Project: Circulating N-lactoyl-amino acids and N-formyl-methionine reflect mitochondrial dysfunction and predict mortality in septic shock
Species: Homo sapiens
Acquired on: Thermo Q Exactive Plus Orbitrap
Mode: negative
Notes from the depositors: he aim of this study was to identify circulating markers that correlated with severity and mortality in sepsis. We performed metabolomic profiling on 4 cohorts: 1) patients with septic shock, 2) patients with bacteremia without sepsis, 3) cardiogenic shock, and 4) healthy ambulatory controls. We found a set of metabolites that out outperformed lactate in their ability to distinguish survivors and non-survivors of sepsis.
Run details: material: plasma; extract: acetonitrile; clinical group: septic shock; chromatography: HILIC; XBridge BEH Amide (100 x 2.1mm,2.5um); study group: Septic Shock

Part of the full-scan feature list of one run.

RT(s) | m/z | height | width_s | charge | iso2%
174 | 574.240 | 4.4e4 | 25 | - | -
174 | 467.301 | 3.7e4 | 10 | - | -
174 | 111.009 | 3.5e4 | 18 | - | -
174 | 561.315 | 3.5e4 | 16 | - | -
174 | 219.099 | 3.4e4 | 6 | - | -
174 | 124.040 | 3.0e4 | 24 | - | -
174 | 241.217 | 2.9e4 | 16 | - | -
174 | 229.583 | 2.9e4 | 17 | - | -
175 | 142.051 | 3.5e5 | 26 | - | -
175 | 99.009 | 2.4e5 | 25 | - | -
175 | 157.051 | 9.4e4 | 21 | - | -
175 | 197.808 | 8.2e4 | 14 | - | -
175 | 162.839 | 7.8e4 | 16 | - | -
175 | 217.089 | 7.0e4 | 12 | - | -
175 | 513.896 | 4.1e4 | 6 | - | -
175 | 816.576 | 3.7e4 | 22 | - | -
176 | 125.025 | 1.4e5 | 23 | - | -
176 | 234.150 | 1.4e5 | 10 | - | -
176 | 300.040 | 1.3e5 | 35 | - | -
176 | 117.070 | 9.6e4 | 17 | - | -
176 | 106.041 | 8.6e4 | 30 | - | -
176 | 102.064 | 8.2e4 | 49 | - | -
176 | 117.074 | 5.2e4 | 8 | - | -
176 | 187.098 | 4.9e4 | 24 | - | -
178 | 117.059 | 3.6e5 | 20 | 1 | -
178 | 133.051 | 2.3e5 | 23 | - | -
178 | 232.976 | 6.0e4 | 15 | - | -
179 | 151.061 | 8.1e5 | 11 | 1 | -
179 | 91.040 | 6.6e4 | 8 | - | -
179 | 84.029 | 5.0e4 | 30 | - | -
180 | 73.030 | 5.5e5 | 30 | - | -
180 | 281.089 | 4.8e4 | 11 | - | -
180 | 634.354 | 4.4e4 | 17 | - | -
180 | 558.248 | 4.0e4 | 16 | - | -
180 | 160.911 | 2.9e4 | 21 | - | -
180 | 136.991 | 2.8e4 | 22 | - | -
181 | 284.089 | 3.5e5 | 11 | 1 | -
181 | 548.232 | 6.7e4 | 20 | 1 | -
181 | 897.620 | 3.8e4 | 19 | - | -
181 | 618.270 | 3.1e4 | 12 | - | -
183 | 127.001 | 1.5e5 | 28 | - | -
183 | 370.135 | 1.3e5 | 15 | 2 | -
183 | 470.289 | 8.0e4 | 11 | 1 | -
183 | 532.286 | 4.4e4 | 11 | 1 | -
183 | 120.057 | 4.3e4 | 27 | - | -
183 | 178.061 | 3.4e4 | 20 | - | -
183 | 213.078 | 3.3e4 | 27 | - | -
183 | 234.976 | 3.3e4 | 9 | - | -
183 | 194.004 | 3.3e4 | 12 | - | -
183 | 183.103 | 2.9e4 | 16 | - | -
184 | 161.046 | 3.3e5 | 32 | - | -
184 | 149.047 | 1.7e5 | 11 | - | -
184 | 341.110 | 1.6e5 | 10 | - | -
184 | 757.273 | 1.1e5 | 24 | - | -
184 | 137.024 | 8.1e4 | 21 | - | -
184 | 324.095 | 4.9e4 | 9 | - | -
184 | 366.094 | 4.2e4 | 6 | - | -
184 | 196.994 | 3.8e4 | 19 | - | -
184 | 531.313 | 3.2e4 | 9 | - | -
184 | 263.122 | 2.9e4 | 10 | - | -
185 | 94.981 | 5.8e5 | 10 | - | -
185 | 177.040 | 2.2e5 | 13 | - | -
185 | 172.958 | 1.6e5 | 11 | - | -
185 | 99.007 | 1.3e5 | 9 | - | -
185 | 135.012 | 1.1e5 | 9 | - | -
185 | 369.080 | 7.7e4 | 23 | - | -
185 | 263.054 | 5.6e4 | 6 | - | -
185 | 190.994 | 5.6e4 | 11 | - | -
185 | 203.033 | 5.6e4 | 7 | - | -
185 | 100.986 | 4.9e4 | 7 | - | -
185 | 176.984 | 4.7e4 | 6 | - | -
185 | 200.033 | 4.6e4 | 7 | - | -
185 | 204.971 | 4.2e4 | 5 | - | -
185 | 152.047 | 3.7e4 | 12 | - | -
185 | 197.093 | 3.1e4 | 12 | - | -
185 | 182.989 | 2.9e4 | 9 | - | -
186 | 103.004 | 4.4e5 | 10 | - | -
186 | 124.002 | 2.2e5 | 29 | - | -
186 | 428.106 | 1.3e5 | 5 | - | -
186 | 181.009 | 6.8e4 | 6 | - | -
186 | 146.966 | 4.4e4 | 6 | - | -
186 | 422.121 | 4.1e4 | 5 | - | -
186 | 301.011 | 4.1e4 | 5 | - | -
186 | 241.106 | 4.0e4 | 7 | - | -
187 | 306.058 | 2.8e5 | 7 | - | -
187 | 192.990 | 1.2e5 | 8 | - | -
187 | 236.010 | 4.2e4 | 5 | - | -
187 | 159.096 | 3.4e4 | 10 | - | -
189 | 91.030 | 2.7e5 | 38 | - | -
189 | 239.009 | 2.1e5 | 4 | - | -
189 | 572.243 | 1.3e5 | 10 | - | -
189 | 195.087 | 1.2e5 | 10 | - | -
189 | 135.066 | 1.2e5 | 8 | - | -
189 | 506.265 | 1.2e5 | 5 | - | -
189 | 109.041 | 9.4e4 | 45 | - | -
189 | 129.092 | 7.9e4 | 46 | - | -
189 | 529.206 | 7.2e4 | 9 | - | -
189 | 508.261 | 4.8e4 | 5 | - | -
190 | 213.017 | 5.8e5 | 10 | - | -
190 | 197.808 | 4.0e5 | 17 | - | -
190 | 195.811 | 3.4e5 | 17 | - | -
190 | 317.066 | 2.0e5 | 10 | - | -
190 | 199.805 | 1.9e5 | 14 | - | -
190 | 215.014 | 1.8e5 | 14 | - | -
190 | 201.027 | 1.7e5 | 8 | - | -
190 | 119.947 | 1.6e5 | 6 | - | -
190 | 425.121 | 1.3e5 | 8 | - | -
190 | 273.993 | 1.1e5 | 7 | - | -
190 | 303.083 | 8.9e4 | 8 | - | -
190 | 112.040 | 8.4e4 | 24 | - | -
190 | 171.043 | 7.4e4 | 6 | - | -
190 | 320.066 | 6.8e4 | 15 | - | -
190 | 186.056 | 6.3e4 | 10 | - | -
190 | 226.049 | 4.0e4 | 9 | - | -
191 | 152.884 | 8.8e5 | 12 | - | -
191 | 288.922 | 6.9e5 | 7 | - | -
191 | 286.925 | 6.5e5 | 8 | - | -
191 | 269.151 | 5.2e5 | 7 | 1 | -
191 | 581.241 | 3.7e5 | 11 | 1 | -
191 | 250.949 | 2.3e5 | 8 | - | -
191 | 290.919 | 1.9e5 | 7 | - | -
191 | 202.072 | 1.6e5 | 11 | - | -
191 | 92.026 | 1.5e5 | 20 | - | -
191 | 252.946 | 1.4e5 | 6 | - | -
191 | 80.964 | 9.8e4 | 8 | - | -
191 | 211.098 | 8.2e4 | 10 | - | -
191 | 236.057 | 7.5e4 | 7 | - | -
191 | 374.082 | 7.4e4 | 12 | - | -
191 | 115.004 | 6.1e4 | 20 | - | -
191 | 201.802 | 5.5e4 | 8 | - | -
191 | 273.171 | 5.4e4 | 8 | - | -
191 | 142.066 | 3.7e4 | 9 | - | -
192 | 171.008 | 9.5e5 | 7 | - | -
192 | 150.887 | 8.8e5 | 12 | - | -
192 | 484.284 | 7.8e5 | 9 | 1 | 33
192 | 111.020 | 5.0e5 | 9 | - | -
192 | 197.068 | 3.6e5 | 12 | - | -
192 | 328.162 | 3.2e5 | 9 | 2 | -
192 | 154.881 | 3.0e5 | 11 | - | -
192 | 170.997 | 2.8e5 | 12 | - | -
192 | 371.105 | 1.8e5 | 15 | - | -
192 | 281.115 | 1.6e5 | 9 | - | -
192 | 476.181 | 1.6e5 | 11 | 1 | -
192 | 132.900 | 1.5e5 | 15 | - | -
192 | 410.058 | 1.3e5 | 12 | - | -
192 | 267.135 | 1.3e5 | 14 | - | -
192 | 333.997 | 1.1e5 | 7 | - | -
192 | 617.217 | 9.5e4 | 9 | - | -
192 | 136.028 | 9.0e4 | 7 | - | -
192 | 186.077 | 7.9e4 | 17 | - | -
192 | 417.205 | 7.2e4 | 5 | - | -
192 | 346.150 | 6.9e4 | 6 | - | -
192 | 763.320 | 6.9e4 | 6 | - | -
192 | 178.058 | 6.6e4 | 6 | - | -
192 | 200.056 | 5.3e4 | 5 | - | -
192 | 178.022 | 4.6e4 | 7 | - | -
192 | 294.994 | 4.5e4 | 6 | - | -
193 | 129.019 | 5.8e5 | 15 | - | -
193 | 144.045 | 5.0e5 | 9 | - | -
193 | 336.160 | 3.7e5 | 14 | 2 | -
193 | 135.895 | 2.9e5 | 16 | - | -
193 | 344.157 | 2.8e5 | 23 | 2 | -
193 | 219.037 | 2.3e5 | 12 | - | -
193 | 280.036 | 1.8e5 | 8 | - | -
193 | 195.030 | 1.6e5 | 11 | - | -
193 | 272.795 | 1.6e5 | 11 | - | -
193 | 149.987 | 1.4e5 | 11 | - | -
193 | 166.861 | 1.2e5 | 12 | - | -
193 | 112.012 | 1.1e5 | 9 | - | -
193 | 262.620 | 1.1e5 | 24 | - | -
193 | 344.730 | 1.0e5 | 11 | - | -
193 | 246.044 | 1.0e5 | 11 | - | -
193 | 110.025 | 9.3e4 | 14 | - | -
193 | 342.078 | 8.8e4 | 14 | - | -
193 | 595.386 | 8.7e4 | 9 | - | -
193 | 361.151 | 8.1e4 | 15 | - | -
193 | 588.238 | 7.7e4 | 11 | - | -
193 | 239.040 | 7.4e4 | 5 | - | -
193 | 293.109 | 6.9e4 | 14 | - | -
193 | 281.020 | 6.6e4 | 6 | - | -
193 | 329.161 | 6.6e4 | 11 | - | -
193 | 148.040 | 6.4e4 | 43 | - | -
193 | 221.034 | 5.8e4 | 13 | - | -
193 | 173.039 | 5.5e4 | 18 | - | -
193 | 288.769 | 5.3e4 | 7 | - | -
193 | 300.749 | 5.1e4 | 7 | - | -
193 | 273.038 | 5.0e4 | 5 | - | -
193 | 147.030 | 4.7e4 | 18 | - | -
193 | 158.871 | 4.7e4 | 12 | - | -
195 | 191.020 | 7.6e5 | 14 | 1 | -
195 | 268.801 | 6.4e5 | 12 | - | -
195 | 186.041 | 6.1e5 | 12 | 1 | -
195 | 214.028 | 5.0e5 | 11 | 1 | 33
195 | 113.049 | 4.8e5 | 11 | - | -
195 | 266.804 | 3.8e5 | 11 | - | -
195 | 110.899 | 3.3e5 | 16 | - | -
195 | 302.066 | 2.7e5 | 8 | - | -
195 | 284.775 | 2.6e5 | 12 | - | -
195 | 257.078 | 2.3e5 | 9 | - | -
195 | 212.839 | 2.2e5 | 12 | - | -
195 | 291.112 | 2.0e5 | 13 | - | -
195 | 175.025 | 2.0e5 | 16 | - | -
195 | 275.036 | 1.8e5 | 13 | - | -
195 | 343.995 | 1.7e5 | 16 | - | -
195 | 282.778 | 1.5e5 | 11 | - | -
195 | 182.032 | 1.4e5 | 17 | - | -
195 | 398.105 | 1.4e5 | 13 | - | -
195 | 197.032 | 1.2e5 | 11 | - | -
195 | 526.248 | 1.2e5 | 8 | - | -
195 | 552.130 | 1.1e5 | 15 | - | -
195 | 123.902 | 1.1e5 | 19 | - | -
195 | 224.819 | 1.1e5 | 11 | - | -
195 | 168.858 | 1.1e5 | 11 | - | -
195 | 271.041 | 1.1e5 | 14 | - | -
195 | 324.762 | 1.1e5 | 11 | - | -
195 | 301.051 | 1.1e5 | 13 | - | -
195 | 226.816 | 1.0e5 | 12 | - | -
195 | 342.734 | 1.0e5 | 11 | - | -
195 | 169.834 | 1.0e5 | 15 | - | -
195 | 433.236 | 9.8e4 | 14 | - | -
195 | 283.192 | 7.9e4 | 11 | - | -
195 | 330.102 | 7.8e4 | 12 | - | -
195 | 386.716 | 7.8e4 | 11 | - | -
195 | 297.615 | 7.5e4 | 15 | - | -
195 | 387.166 | 7.4e4 | 8 | - | -
195 | 421.114 | 6.7e4 | 6 | - | -
195 | 293.073 | 6.5e4 | 8 | - | -
195 | 532.276 | 6.5e4 | 18 | - | -
195 | 500.279 | 6.3e4 | 6 | - | -
195 | 228.813 | 6.2e4 | 12 | - | -
195 | 346.728 | 6.0e4 | 7 | - | -
195 | 221.030 | 6.0e4 | 15 | - | -
195 | 462.287 | 5.9e4 | 8 | - | -
195 | 187.134 | 5.9e4 | 8 | - | -
195 | 229.038 | 5.4e4 | 8 | - | -
195 | 469.141 | 5.3e4 | 9 | - | -
195 | 214.836 | 5.2e4 | 9 | - | -
195 | 221.053 | 4.9e4 | 18 | - | -
195 | 625.359 | 4.8e4 | 19 | - | -
195 | 204.067 | 4.7e4 | 13 | - | -
195 | 77.277 | 4.4e4 | 5 | - | -
196 | 121.029 | 6.6e5 | 18 | - | -
196 | 98.967 | 5.2e5 | 12 | - | -
196 | 108.902 | 5.1e5 | 16 | - | -
196 | 210.842 | 4.6e5 | 12 | - | -
196 | 173.004 | 4.4e5 | 13 | - | -
196 | 270.798 | 4.3e5 | 11 | - | -
196 | 265.061 | 3.5e5 | 13 | - | -
196 | 134.061 | 3.5e5 | 11 | - | -
196 | 208.845 | 3.5e5 | 12 | - | -
196 | 313.120 | 2.7e5 | 13 | 1 | -
196 | 297.118 | 2.5e5 | 19 | - | -
196 | 211.061 | 2.4e5 | 11 | - | -
196 | 464.302 | 2.4e5 | 9 | 1 | -
196 | 80.965 | 2.2e5 | 9 | - | -
196 | 326.760 | 2.0e5 | 12 | - | -
196 | 328.757 | 1.6e5 | 9 | - | -
196 | 286.772 | 1.6e5 | 12 | - | -
196 | 107.050 | 1.5e5 | 28 | - | -
196 | 291.075 | 1.5e5 | 9 | - | -
196 | 164.836 | 1.5e5 | 22 | - | -
196 | 159.030 | 1.5e5 | 25 | - | -
196 | 419.221 | 1.4e5 | 9 | - | -
196 | 137.892 | 1.4e5 | 14 | - | -
196 | 300.068 | 1.3e5 | 13 | - | -
196 | 148.024 | 1.2e5 | 7 | - | -
196 | 167.837 | 1.1e5 | 14 | - | -
196 | 304.063 | 1.0e5 | 8 | - | -
196 | 271.192 | 9.7e4 | 9 | - | -
196 | 315.164 | 9.0e4 | 7 | - | -
196 | 181.062 | 8.8e4 | 14 | - | -
196 | 281.176 | 8.5e4 | 40 | - | -
196 | 222.077 | 8.2e4 | 15 | - | -
196 | 273.057 | 8.2e4 | 13 | - | -
196 | 402.689 | 8.2e4 | 9 | - | -
196 | 243.028 | 8.0e4 | 13 | - | -
196 | 134.047 | 7.7e4 | 26 | - | -
196 | 79.957 | 7.4e4 | 14 | - | -
196 | 248.096 | 7.1e4 | 13 | - | -
196 | 293.127 | 7.0e4 | 13 | - | -
196 | 277.033 | 6.9e4 | 12 | - | -
196 | 384.719 | 6.5e4 | 11 | - | -
196 | 162.023 | 6.4e4 | 15 | - | -
196 | 142.015 | 6.3e4 | 13 | - | -
196 | 291.084 | 6.1e4 | 12 | - | -
196 | 457.236 | 6.0e4 | 11 | - | -
196 | 793.250 | 5.5e4 | 8 | - | -
196 | 468.187 | 4.8e4 | 8 | - | -
196 | 284.112 | 4.7e4 | 8 | - | -
196 | 208.062 | 4.4e4 | 9 | - | -
197 | 217.027 | 7.6e5 | 12 | 1 | 31
197 | 239.093 | 7.4e5 | 13 | 1 | -
197 | 495.297 | 6.2e5 | 20 | 1 | -
197 | 402.213 | 3.4e5 | 13 | 1 | -
197 | 245.139 | 3.3e5 | 13 | - | -
197 | 488.193 | 3.1e5 | 12 | 1 | -
197 | 261.087 | 3.0e5 | 8 | - | -
197 | 293.176 | 2.0e5 | 14 | 1 | -
197 | 140.986 | 1.4e5 | 14 | - | -
197 | 473.157 | 1.4e5 | 17 | 1 | -
197 | 334.118 | 1.3e5 | 8 | - | -
197 | 329.152 | 1.2e5 | 13 | - | -
197 | 594.242 | 1.1e5 | 14 | - | -
197 | 166.984 | 1.1e5 | 19 | - | -
197 | 258.992 | 1.0e5 | 13 | - | -
197 | 245.061 | 9.1e4 | 8 | - | -
197 | 292.071 | 8.5e4 | 9 | - | -
197 | 373.102 | 7.4e4 | 18 | - | -
197 | 340.737 | 7.1e4 | 8 | - | -
197 | 330.754 | 7.0e4 | 11 | - | -
197 | 112.896 | 7.0e4 | 14 | - | -
197 | 411.167 | 6.8e4 | 15 | - | -
197 | 262.060 | 6.4e4 | 12 | - | -
197 | 623.344 | 6.1e4 | 15 | - | -
197 | 269.176 | 6.1e4 | 14 | - | -
197 | 442.142 | 5.8e4 | 14 | - | -
197 | 243.046 | 5.5e4 | 11 | - | -
197 | 118.970 | 5.4e4 | 34 | - | -
197 | 149.072 | 5.2e4 | 7 | - | -
197 | 199.007 | 5.2e4 | 17 | - | -
197 | 200.129 | 5.0e4 | 12 | - | -
197 | 616.223 | 4.8e4 | 12 | - | -
197 | 409.236 | 4.4e4 | 9 | - | -
197 | 231.028 | 4.2e4 | 9 | - | -
197 | 388.712 | 4.1e4 | 5 | - | -
198 | 190.054 | 8.2e5 | 13 | 1 | -
198 | 164.840 | 4.5e5 | 16 | - | -
198 | 163.040 | 4.4e5 | 13 | 1 | -
198 | 220.971 | 4.2e5 | 15 | - | -
198 | 197.046 | 3.5e5 | 13 | - | -
198 | 315.042 | 3.1e5 | 19 | - | -
198 | 147.066 | 3.0e5 | 11 | - | -
198 | 174.964 | 2.7e5 | 11 | - | -
198 | 149.025 | 2.3e5 | 8 | - | -
198 | 222.968 | 1.8e5 | 15 | - | -
198 | 465.249 | 1.5e5 | 14 | 1 | -
198 | 175.001 | 1.4e5 | 8 | - | -
198 | 172.098 | 1.4e5 | 11 | - | -
198 | 225.065 | 1.3e5 | 7 | - | -
198 | 257.176 | 1.3e5 | 9 | - | -
198 | 311.078 | 1.2e5 | 15 | - | -
198 | 173.057 | 1.1e5 | 12 | - | -
198 | 510.279 | 1.0e5 | 20 | - | -
198 | 352.155 | 1.0e5 | 9 | - | -
198 | 279.112 | 1.0e5 | 7 | - | -
198 | 611.380 | 9.8e4 | 17 | - | -
198 | 176.961 | 9.8e4 | 12 | - | -
198 | 151.022 | 9.2e4 | 8 | - | -
198 | 119.050 | 8.8e4 | 14 | - | -
198 | 178.034 | 8.6e4 | 13 | - | -
198 | 220.061 | 8.3e4 | 11 | - | -
198 | 250.982 | 8.0e4 | 12 | - | -
198 | 445.208 | 7.3e4 | 7 | - | -
198 | 200.986 | 6.9e4 | 14 | - | -
198 | 241.031 | 6.9e4 | 12 | - | -
198 | 260.044 | 6.6e4 | 6 | - | -
198 | 386.065 | 6.2e4 | 14 | - | -
198 | 249.088 | 6.2e4 | 13 | - | -
198 | 275.982 | 6.1e4 | 8 | - | -
198 | 171.831 | 6.1e4 | 14 | - | -
198 | 489.152 | 6.1e4 | 14 | - | -
198 | 493.281 | 5.6e4 | 17 | - | -
198 | 158.847 | 4.9e4 | 20 | - | -
198 | 173.968 | 4.7e4 | 12 | - | -
198 | 221.971 | 4.5e4 | 7 | - | -
198 | 280.938 | 4.2e4 | 17 | - | -
199 | 200.035 | 6.9e5 | 8 | - | -
199 | 160.842 | 6.7e5 | 24 | 1 | 99
199 | 135.045 | 4.7e5 | 13 | - | -
199 | 283.109 | 2.3e5 | 14 | - | -
199 | 202.032 | 2.1e5 | 8 | - | -
199 | 158.939 | 2.0e5 | 14 | - | -
199 | 166.835 | 1.9e5 | 15 | - | -
199 | 134.037 | 1.5e5 | 12 | - | -
199 | 277.090 | 1.1e5 | 11 | - | -
199 | 277.096 | 1.0e5 | 18 | - | -
199 | 193.035 | 9.8e4 | 13 | - | -
199 | 168.832 | 9.8e4 | 15 | - | -
199 | 198.059 | 9.0e4 | 7 | - | -
199 | 184.005 | 7.8e4 | 6 | - | -
199 | 165.055 | 4.5e4 | 5 | - | -
200 | 208.935 | 6.7e5 | 13 | - | -
200 | 210.932 | 2.6e5 | 14 | - | -
200 | 211.049 | 9.8e4 | 8 | - | -
200 | 122.033 | 4.7e4 | 21 | - | -
200 | 92.931 | 4.0e4 | 10 | - | -
200 | 550.246 | 3.3e4 | 11 | - | -
202 | 330.919 | 5.6e5 | 12 | 1 | 39
202 | 252.942 | 4.9e5 | 25 | - | -
202 | 346.092 | 3.8e5 | 10 | 1 | 33
202 | 509.276 | 3.1e5 | 21 | - | -
202 | 312.909 | 2.3e5 | 17 | 1 | 38
202 | 254.939 | 1.8e5 | 24 | - | -
202 | 234.931 | 1.0e5 | 26 | - | -
202 | 329.923 | 1.0e5 | 13 | - | -
202 | 251.945 | 9.8e4 | 37 | - | -
202 | 342.141 | 9.1e4 | 14 | - | -
202 | 253.942 | 8.5e4 | 30 | - | -
202 | 278.975 | 7.5e4 | 14 | - | -
202 | 257.925 | 6.5e4 | 21 | - | -
